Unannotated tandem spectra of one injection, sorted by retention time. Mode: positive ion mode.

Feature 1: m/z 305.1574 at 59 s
80.948 1
83.050 1
173.042 1
173.079 4
201.074 1
245.129 1
259.108 1
261.125 1
261.160 1
273.058 1
273.121 1
287.075 3
287.102 1
287.138 2
305.156 100

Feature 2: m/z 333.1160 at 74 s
83.050 4
85.029 2
95.050 3
99.045 2
105.070 2
109.065 2
110.061 3
111.045 4
128.071 4
137.061 3
149.060 2
153.055 3
187.058 5
229.069 2
287.103 3
289.119 3
301.090 2
315.066 2
315.102 4
315.129 4
315.163 3
333.115 100

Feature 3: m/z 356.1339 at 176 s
161.097 18
220.098 17
231.102 17
274.110 23
275.093 31
275.129 16
278.105 18
292.085 24
292.120 30
293.102 25
296.114 21
303.087 23
303.124 22
310.130 30
320.115 40
321.099 52
321.135 25
338.088 33
338.126 66
339.108 53
339.152 22
356.130 100

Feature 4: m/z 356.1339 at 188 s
201.091 17
203.106 19
229.087 18
274.110 19
275.092 32
275.128 18
278.103 22
292.119 36
293.104 35
296.114 16
303.087 28
303.124 27
310.130 29
320.115 58
321.098 58
321.134 36
338.087 22
338.125 75
338.161 20
339.108 58
339.152 25
356.130 100

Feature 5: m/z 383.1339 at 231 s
173.096 36
185.096 33
203.107 32
213.091 41
215.107 39
217.086 32
227.107 39
229.123 35
231.101 47
245.117 34
255.102 38
259.095 35
273.113 61
291.123 38
301.108 65
319.119 100
329.102 40
337.133 45
347.114 65
347.152 32
365.125 96
366.117 35

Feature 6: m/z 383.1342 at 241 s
157.101 37
159.081 37
185.096 33
189.091 33
201.091 35
203.107 36
213.091 38
215.107 41
227.106 42
229.122 48
231.101 38
245.117 36
255.102 40
257.117 40
273.112 67
291.124 39
301.108 66
319.119 80
329.102 38
337.131 57
347.114 70
365.123 100

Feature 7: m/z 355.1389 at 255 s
157.101 47
159.081 45
161.096 42
173.096 57
175.111 39
177.091 40
187.111 43
189.091 52
199.112 44
203.106 68
227.107 52
229.122 41
231.101 65
245.117 78
273.113 93
291.123 100
309.134 43
319.118 69
320.116 48
337.128 86
338.127 46
355.137 71

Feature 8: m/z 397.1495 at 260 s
157.101 42
171.117 45
173.096 46
199.112 45
201.092 43
225.127 39
227.107 43
241.122 48
245.116 46
255.102 42
269.118 51
273.113 49
287.129 67
297.113 47
315.123 100
333.134 94
343.118 43
351.147 44
361.130 88
362.125 42
379.144 96
380.133 40

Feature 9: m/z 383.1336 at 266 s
185.096 54
215.106 53
227.107 61
229.122 58
231.101 62
245.117 64
257.118 51
259.097 59
259.133 56
273.113 73
301.108 67
301.144 83
319.118 100
319.155 51
329.139 55
337.129 56
347.113 67
347.150 65
365.119 89
365.166 58
366.162 56
383.131 71

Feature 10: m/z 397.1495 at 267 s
157.101 38
171.117 40
173.096 42
199.112 37
215.107 40
227.107 47
231.102 43
241.123 44
243.138 37
245.116 44
255.101 40
269.118 44
271.134 46
273.113 50
287.129 74
315.123 86
333.134 86
351.146 52
361.129 83
362.125 37
379.138 100
380.134 46

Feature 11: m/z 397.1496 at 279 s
171.117 43
199.112 50
215.107 44
227.107 49
229.122 44
231.101 48
241.123 54
243.138 50
259.133 45
269.117 51
273.113 53
287.129 59
297.113 44
315.123 71
333.134 100
343.153 47
351.146 48
361.125 76
361.171 43
362.126 44
379.135 93
380.134 47

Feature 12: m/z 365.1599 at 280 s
171.117 28
173.096 25
185.096 23
187.112 25
201.091 23
213.127 28
215.106 25
227.107 31
241.122 37
255.101 31
255.138 39
259.132 28
273.113 25
283.133 39
301.108 34
301.144 60
319.119 28
319.157 30
329.140 45
347.114 42
347.152 57
365.164 100

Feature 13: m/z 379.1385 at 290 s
157.101 19
171.117 20
199.112 21
227.107 23
229.122 20
241.122 29
255.101 21
255.137 18
269.117 35
271.133 21
273.113 19
287.129 26
297.112 24
297.149 25
315.123 39
315.160 31
333.134 39
343.118 27
343.155 30
361.129 46
361.168 44
379.138 100

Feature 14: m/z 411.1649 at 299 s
109.065 37
123.081 35
135.081 35
229.123 36
241.123 37
255.138 44
269.118 36
283.133 47
287.128 58
301.144 62
310.046 56
311.128 40
329.139 75
333.134 35
347.150 66
357.134 43
365.162 36
375.143 67
376.146 51
393.155 71
394.152 43
411.161 100

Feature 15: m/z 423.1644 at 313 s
89.060 100
93.070 19
109.065 18
133.086 62
135.080 18
157.101 19
169.101 18
177.113 20
253.122 17
267.138 23
271.134 17
299.128 23
313.144 26
331.156 17
341.139 36
341.176 20
345.134 17
359.150 45
377.159 17
387.141 32
405.151 43
423.163 87

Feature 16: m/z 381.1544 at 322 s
133.101 31
145.101 32
157.101 34
171.117 31
173.096 31
211.111 30
229.123 43
243.138 41
255.138 34
257.117 46
271.133 66
275.128 36
289.144 45
299.128 72
299.165 37
317.139 90
317.175 30
335.148 56
345.134 58
345.170 37
363.144 78
381.153 100

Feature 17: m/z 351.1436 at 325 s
119.086 19
157.101 25
171.117 25
185.096 19
199.112 22
213.127 23
217.122 22
227.107 20
241.122 29
243.138 20
245.117 31
259.133 31
269.117 26
269.154 20
287.128 42
287.164 27
305.139 35
315.123 28
315.159 30
333.134 47
333.170 25
351.143 100

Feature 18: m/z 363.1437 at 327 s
145.101 14
157.101 15
171.117 15
173.096 14
197.132 14
211.112 15
225.127 17
229.122 17
243.137 15
253.124 14
257.117 17
271.133 24
281.152 15
299.129 33
299.165 27
317.139 28
317.176 15
327.123 18
327.161 21
345.134 36
345.172 29
363.143 100

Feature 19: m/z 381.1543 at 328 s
119.086 30
171.117 33
173.096 28
187.112 29
201.091 28
215.107 35
229.122 38
243.138 38
253.123 29
257.117 39
271.133 56
289.144 39
299.128 53
299.164 31
303.123 29
317.139 79
317.174 30
335.148 44
345.133 60
345.171 39
363.144 77
381.153 100

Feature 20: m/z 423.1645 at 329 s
95.050 21
109.065 19
123.081 21
135.081 23
147.080 20
157.101 21
171.117 21
211.112 20
215.107 21
253.122 20
267.138 21
295.133 26
313.144 26
341.138 38
341.176 26
359.149 35
377.160 31
387.138 32
387.187 22
405.149 42
405.196 26
423.159 100

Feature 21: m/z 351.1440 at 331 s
145.101 19
157.101 26
171.117 25
199.112 24
213.127 25
217.122 25
227.107 22
231.138 19
241.122 30
245.117 24
259.133 36
269.118 25
269.154 25
273.112 20
287.128 45
287.164 25
305.139 40
315.123 28
315.159 30
333.134 52
333.170 28
351.142 100

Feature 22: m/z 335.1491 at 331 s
107.086 15
145.101 16
157.101 17
159.117 18
164.071 21
171.117 18
173.096 16
173.132 15
183.117 16
187.112 16
201.128 16
211.112 17
215.106 16
225.127 17
229.122 25
243.138 23
271.133 33
289.144 31
299.128 21
299.165 15
317.139 37
335.147 100

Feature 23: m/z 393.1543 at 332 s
119.086 13
157.101 14
199.112 14
225.127 14
227.107 18
241.122 20
243.138 13
255.138 20
269.118 15
283.133 19
301.144 20
311.128 21
311.165 14
315.123 16
329.139 36
329.175 16
347.149 23
357.133 25
357.171 18
375.141 41
375.182 14
393.153 100

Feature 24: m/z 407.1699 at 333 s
107.086 13
109.065 14
119.086 13
145.102 13
157.101 13
173.096 14
227.107 13
241.122 17
255.138 15
269.152 15
283.133 17
297.148 23
301.144 17
315.159 19
325.143 26
329.139 15
343.154 31
353.137 15
361.166 18
371.149 27
389.159 42
407.169 100

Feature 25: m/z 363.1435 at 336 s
119.086 15
145.101 15
157.101 15
171.117 18
183.117 16
211.112 18
225.127 18
229.122 17
243.137 15
253.122 15
257.118 17
271.133 20
281.154 15
299.128 27
299.165 30
317.139 28
317.175 18
327.123 15
327.161 20
345.133 30
345.171 36
363.142 100

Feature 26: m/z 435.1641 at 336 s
95.049 12
105.070 11
107.086 13
109.065 16
119.086 13
123.081 12
145.101 13
157.102 13
197.096 12
211.112 13
283.131 13
297.147 13
325.142 12
343.152 13
353.173 15
371.146 18
371.190 14
389.156 12
399.186 15
417.146 28
417.193 17
435.160 100

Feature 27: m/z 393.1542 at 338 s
109.065 12
157.101 12
173.096 12
187.112 13
201.091 12
239.143 12
241.122 17
255.138 15
269.117 15
283.133 18
287.128 14
301.144 19
311.127 17
311.164 18
329.138 30
329.175 17
347.149 18
357.133 18
357.171 16
375.144 33
375.183 17
393.152 100

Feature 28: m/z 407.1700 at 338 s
95.050 14
109.065 14
119.086 14
145.101 13
159.117 14
163.075 14
171.117 13
215.108 15
225.127 14
241.122 14
255.138 19
283.133 21
297.149 24
315.159 18
325.144 25
329.139 14
343.154 36
361.166 24
371.146 25
389.158 40
389.199 16
407.168 100

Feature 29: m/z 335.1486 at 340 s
81.070 16
107.086 16
119.086 16
157.101 18
159.117 14
171.117 14
173.096 14
187.112 15
211.112 16
215.107 14
225.127 19
229.122 25
243.138 26
253.123 15
257.116 16
271.133 36
289.144 34
299.128 24
299.164 17
317.139 38
317.175 18
335.148 100

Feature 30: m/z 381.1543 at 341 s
109.065 37
145.101 39
157.101 41
159.117 36
173.097 43
187.112 35
215.106 38
229.122 52
243.138 40
257.117 39
271.133 53
289.144 46
299.128 68
299.164 56
317.139 85
317.175 42
335.149 50
345.133 59
345.171 59
363.144 82
363.181 53
381.153 100

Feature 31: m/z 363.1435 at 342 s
157.101 15
173.081 26
173.096 17
187.112 16
211.112 15
225.127 17
229.122 17
243.138 14
253.123 16
257.117 19
271.133 21
271.164 15
281.154 18
299.128 27
299.164 37
317.138 30
317.175 20
327.122 16
327.160 29
345.133 33
345.171 32
363.142 100

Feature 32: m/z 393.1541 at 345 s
107.086 17
119.085 16
157.101 18
171.117 15
173.096 16
241.122 21
255.138 22
269.117 15
269.153 15
283.133 22
287.128 17
301.144 22
311.128 21
311.164 19
329.138 32
329.175 22
347.145 23
357.132 17
357.170 25
375.143 42
375.182 26
393.152 100

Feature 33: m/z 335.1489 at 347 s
119.086 16
145.101 17
157.101 19
159.117 15
171.117 18
173.096 15
183.117 16
197.133 14
201.127 13
211.112 15
225.128 18
227.143 14
229.122 24
243.138 28
271.133 36
271.169 14
289.144 38
299.128 20
299.164 15
317.139 43
317.176 21
335.148 100

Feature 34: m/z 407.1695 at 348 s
93.070 14
107.086 13
119.086 15
133.101 14
157.101 14
173.096 14
215.106 14
241.123 15
255.139 20
279.138 14
283.133 19
297.149 27
301.144 15
315.160 20
325.143 27
325.180 16
343.154 37
361.164 25
371.145 22
371.191 14
389.158 45
407.168 100

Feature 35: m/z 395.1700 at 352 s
107.086 35
145.101 34
157.102 36
161.096 32
173.096 33
211.113 35
215.107 33
225.128 38
229.122 39
267.138 38
271.133 48
285.149 58
295.133 33
313.143 68
317.138 33
331.154 85
341.139 32
349.165 38
359.148 73
377.159 98
378.160 36
395.168 100

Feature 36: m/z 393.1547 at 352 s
109.065 17
157.102 19
161.096 17
213.128 17
241.123 22
255.138 20
257.154 16
269.118 16
283.133 24
283.170 18
287.128 16
301.143 21
311.128 24
311.165 23
329.138 33
329.175 24
347.150 24
357.133 22
357.171 26
375.144 35
375.182 28
393.152 100

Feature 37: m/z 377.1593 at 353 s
119.086 11
157.101 12
171.117 11
173.096 10
187.112 10
211.112 10
225.128 11
239.144 10
243.138 11
253.122 13
267.138 18
271.133 15
285.149 16
295.133 14
299.128 10
313.144 25
313.179 11
331.154 24
341.139 17
359.149 31
359.187 14
377.158 100

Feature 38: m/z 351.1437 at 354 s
119.086 24
145.101 25
157.101 24
159.117 26
171.117 31
173.096 24
201.127 23
203.107 25
213.127 25
227.143 26
241.122 39
245.116 26
259.133 33
269.154 33
287.128 43
287.164 35
305.139 41
315.123 28
315.160 40
333.133 48
333.170 49
351.142 100

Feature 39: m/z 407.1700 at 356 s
95.086 13
105.070 14
107.086 17
119.086 16
171.117 21
173.081 18
173.096 15
199.111 14
241.123 14
255.139 15
283.133 16
297.149 21
315.160 19
325.144 20
329.139 15
343.154 31
343.191 15
361.164 22
371.146 24
389.155 39
389.197 17
407.168 100

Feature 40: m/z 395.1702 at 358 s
109.065 34
119.086 37
145.101 30
147.080 32
157.102 35
203.107 33
215.107 29
229.122 34
243.138 32
257.155 34
267.138 28
271.133 38
285.149 58
303.159 33
313.144 67
317.139 30
331.154 81
349.165 36
359.149 57
377.161 79
378.161 35
395.165 100

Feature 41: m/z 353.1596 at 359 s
107.086 39
119.086 43
121.101 40
145.101 41
157.101 45
159.117 45
161.096 40
173.096 41
187.112 45
201.128 49
215.107 40
229.122 64
243.138 75
247.132 39
271.133 80
289.144 86
307.153 55
317.139 90
317.176 41
335.150 100
336.151 50
353.157 81

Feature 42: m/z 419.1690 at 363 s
93.071 8
105.070 8
107.086 8
109.065 9
119.086 8
173.097 8
183.117 8
225.127 8
241.122 8
253.122 8
267.139 8
327.160 10
337.143 9
355.155 13
355.188 11
357.168 9
373.164 9
383.140 9
383.192 9
401.155 17
401.199 8
419.168 100

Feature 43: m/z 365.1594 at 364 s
107.086 21
119.086 20
145.101 24
157.101 22
159.117 21
171.117 22
213.127 26
217.123 21
227.143 21
241.122 28
255.138 35
259.133 25
273.149 32
283.133 30
287.128 20
301.144 57
319.154 36
329.139 40
329.175 29
347.149 49
347.186 30
365.158 100

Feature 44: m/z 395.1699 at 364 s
119.086 33
145.101 30
157.101 36
159.117 30
171.117 32
173.096 33
215.107 29
217.123 30
229.123 32
243.138 32
267.138 29
271.133 33
285.149 50
303.159 44
313.144 57
317.138 39
331.154 74
349.166 36
359.149 57
359.187 32
377.157 68
395.167 100

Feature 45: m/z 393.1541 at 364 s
95.050 11
109.065 11
119.086 13
157.101 14
171.117 12
229.122 12
241.122 12
243.138 14
283.133 14
283.170 12
301.144 17
311.128 14
311.165 16
329.138 19
329.175 23
339.160 11
347.149 16
357.135 13
357.170 18
375.143 25
375.182 27
393.152 100

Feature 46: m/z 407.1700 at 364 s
93.070 13
95.086 14
109.065 15
121.102 13
157.102 15
161.096 13
173.097 14
195.117 13
255.139 16
269.154 16
283.133 13
297.149 19
315.159 14
325.144 17
343.154 34
343.191 14
361.165 19
371.145 18
371.190 19
389.156 38
389.198 16
407.168 100

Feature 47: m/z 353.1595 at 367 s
93.070 38
119.086 44
123.081 36
145.101 38
157.101 44
159.117 43
161.096 39
187.112 47
201.128 40
229.122 52
243.138 62
247.133 44
271.133 58
271.169 38
289.144 96
307.154 51
317.138 73
317.174 37
335.149 100
335.186 40
336.151 50
353.158 89

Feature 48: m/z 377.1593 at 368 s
105.070 9
107.086 9
119.086 9
145.101 9
157.101 10
171.117 9
197.133 9
225.127 10
243.138 9
253.122 9
267.138 10
271.133 10
285.149 14
295.133 9
313.143 20
313.180 11
331.154 17
341.138 11
341.175 9
359.148 26
359.187 16
377.158 100

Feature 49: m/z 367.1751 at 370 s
107.086 42
119.086 47
135.080 38
145.101 48
157.101 44
159.117 38
161.096 53
171.117 42
203.107 39
215.107 40
229.122 44
243.138 52
257.117 41
257.153 64
285.149 71
303.159 100
313.144 41
321.171 49
331.154 92
349.165 98
350.167 41
367.172 84

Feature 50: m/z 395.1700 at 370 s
107.086 37
109.065 33
119.086 31
135.081 29
157.101 30
171.117 30
189.091 31
225.127 33
229.123 34
257.155 30
267.139 31
271.133 35
285.149 48
289.144 31
313.143 48
331.154 73
331.191 29
349.165 36
359.148 54
377.156 65
378.161 33
395.165 100

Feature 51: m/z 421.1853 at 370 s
93.070 14
95.049 15
107.086 18
109.065 19
119.086 15
121.101 14
131.086 14
145.101 17
157.101 14
161.095 13
173.096 15
199.112 14
209.132 14
211.112 13
297.148 20
311.164 24
339.158 18
343.154 15
357.170 35
385.162 26
403.174 39
421.184 100

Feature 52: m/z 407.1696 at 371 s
109.065 14
119.086 15
123.080 13
133.101 15
231.151 16
241.122 14
255.138 14
269.154 15
283.133 14
297.149 18
301.144 15
315.160 16
325.147 16
325.180 15
343.154 27
343.192 15
361.165 21
371.145 22
371.188 18
389.154 31
389.197 19
407.168 100

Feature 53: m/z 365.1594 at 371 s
107.086 26
119.086 22
145.101 22
157.101 25
159.117 22
171.117 21
199.112 21
213.127 23
241.122 30
255.138 33
259.133 24
273.149 27
283.133 28
283.170 23
301.144 53
301.180 25
319.155 41
329.138 43
329.176 32
347.149 55
347.186 38
365.158 100

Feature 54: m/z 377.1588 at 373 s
119.086 10
129.055 16
157.101 10
167.143 13
173.096 10
205.135 10
225.128 11
243.138 10
253.122 12
257.154 10
267.138 11
271.133 11
285.149 15
295.133 10
313.144 21
313.180 9
331.154 20
341.138 13
341.175 9
359.149 26
359.186 14
377.158 100

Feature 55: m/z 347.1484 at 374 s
107.086 11
119.086 14
157.101 15
159.117 12
169.101 11
171.117 13
173.097 12
195.117 13
199.112 12
213.127 12
237.128 13
241.122 15
255.138 18
283.133 23
283.169 18
287.129 12
301.144 28
301.181 14
311.165 14
329.138 30
329.175 26
347.148 100

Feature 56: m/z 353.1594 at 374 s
105.070 42
107.086 45
109.065 45
119.086 50
133.101 48
159.117 40
161.096 40
173.096 47
187.112 41
201.127 41
229.122 50
243.138 55
247.132 46
261.147 44
271.133 65
289.143 92
307.152 47
317.138 73
317.175 53
335.148 100
336.151 50
353.157 78

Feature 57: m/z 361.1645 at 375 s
81.070 9
107.086 12
119.086 10
145.101 12
157.101 11
159.081 9
169.101 9
171.117 11
183.117 10
195.117 11
199.112 9
241.122 10
251.145 10
255.138 11
269.153 15
283.133 10
297.149 23
297.185 12
315.159 22
325.144 12
343.154 27
361.163 100

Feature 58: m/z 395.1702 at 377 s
107.086 36
109.065 31
119.086 32
135.080 34
145.101 33
157.101 38
159.117 35
225.128 33
229.122 33
243.138 35
271.133 40
285.148 43
313.143 52
331.154 64
349.165 37
359.148 46
359.187 35
360.149 33
363.226 44
377.158 83
378.158 32
395.165 100

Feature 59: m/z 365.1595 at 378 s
107.086 25
119.086 24
145.101 30
157.101 28
159.117 23
171.117 29
185.133 24
213.128 24
241.123 32
255.138 33
259.133 30
273.149 29
283.133 27
283.169 26
301.144 57
301.180 29
319.154 48
329.138 43
329.175 31
347.149 65
347.186 34
365.158 100

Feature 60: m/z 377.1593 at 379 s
83.050 13
107.086 13
119.086 12
129.055 15
157.101 15
167.143 14
173.096 13
205.135 25
236.128 14
239.143 12
243.138 13
271.133 13
285.149 14
295.133 12
313.144 25
313.180 14
331.154 24
341.139 15
341.172 13
359.149 31
359.186 17
377.158 100

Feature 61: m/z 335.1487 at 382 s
107.086 19
119.086 17
145.101 21
157.101 20
159.117 21
171.117 20
173.096 17
187.112 17
201.127 19
211.112 17
215.107 17
225.128 18
229.122 27
243.138 25
271.133 42
271.169 26
289.144 40
299.128 18
299.165 23
317.139 46
317.175 38
335.148 100

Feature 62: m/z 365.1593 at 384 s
107.086 28
145.101 29
157.101 26
159.117 25
171.117 30
199.112 25
213.128 29
231.138 28
241.123 25
255.138 39
259.132 26
273.149 27
283.133 28
283.169 26
301.144 53
301.180 34
319.154 38
329.138 43
329.175 40
347.149 57
347.186 42
365.158 100

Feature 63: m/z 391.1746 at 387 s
95.086 8
119.086 10
133.101 8
145.101 11
149.023 100
157.101 10
159.117 9
171.117 9
219.150 15
225.128 8
239.144 9
267.138 10
281.154 13
285.149 8
309.149 13
327.159 17
345.170 15
355.154 16
355.191 9
373.165 21
373.206 11
391.174 81

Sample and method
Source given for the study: environmental samples
Mass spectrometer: Q Exactive
Preparation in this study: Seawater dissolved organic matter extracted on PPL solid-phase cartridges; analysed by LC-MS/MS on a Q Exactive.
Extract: PPL solid phase extraction
Setting: coastal survey (MBHUI)
Material: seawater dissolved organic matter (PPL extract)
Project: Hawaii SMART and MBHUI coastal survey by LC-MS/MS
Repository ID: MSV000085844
